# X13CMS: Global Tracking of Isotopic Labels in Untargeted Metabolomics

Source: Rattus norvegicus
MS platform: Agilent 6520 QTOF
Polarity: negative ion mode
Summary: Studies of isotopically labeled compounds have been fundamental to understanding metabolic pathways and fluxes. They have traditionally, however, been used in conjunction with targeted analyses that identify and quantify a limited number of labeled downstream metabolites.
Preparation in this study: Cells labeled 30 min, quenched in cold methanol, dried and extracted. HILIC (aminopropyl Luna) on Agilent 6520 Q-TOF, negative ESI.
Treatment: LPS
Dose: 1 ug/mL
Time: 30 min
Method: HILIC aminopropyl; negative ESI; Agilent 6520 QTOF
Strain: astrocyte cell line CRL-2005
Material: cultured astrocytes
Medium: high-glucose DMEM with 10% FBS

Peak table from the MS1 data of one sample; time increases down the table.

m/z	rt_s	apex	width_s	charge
773.464	1081	2.6e3	11	-
1195.874	1081	2.4e3	27	-
363.983	1082	1.2e4	90	-
342.930	1082	5.1e3	75	-
919.906	1082	2.9e3	13	-
1206.880	1082	2.7e3	9	-
1182.904	1082	2.5e3	16	-
281.980	1083	7.3e3	88	-
819.918	1083	4.8e3	53	-
529.985	1083	4.6e3	66	-
669.960	1083	4.2e3	21	-
766.897	1083	4.0e3	39	-
891.916	1083	3.7e3	52	-
861.931	1083	3.6e3	8	-
727.916	1083	3.4e3	9	-
1088.818	1083	3.1e3	33	-
1158.907	1083	2.8e3	13	-
946.874	1083	2.8e3	20	-
1160.904	1083	2.8e3	11	-
966.933	1083	2.7e3	8	-
506.937	1083	3.8e3	69	-
849.898	1083	3.8e3	22	1
892.901	1083	3.4e3	46	-
946.863	1083	3.2e3	28	-
834.932	1083	3.1e3	26	-
907.862	1083	2.8e3	28	-
1170.839	1083	2.6e3	7	-
445.986	1084	1.3e4	97	-
750.438	1084	2.5e3	22	-
961.407	1084	2.4e3	13	-
642.899	1085	1.2e4	61	-
890.902	1085	8.5e3	55	-
1030.861	1085	4.4e3	44	-
810.901	1085	4.1e3	53	-
752.944	1085	3.6e3	51	-
1006.822	1085	2.9e3	5	-
836.885	1085	2.9e3	33	-
199.979	1085	2.7e3	64	-
847.901	1085	2.7e3	29	-
924.951	1085	2.7e3	8	-
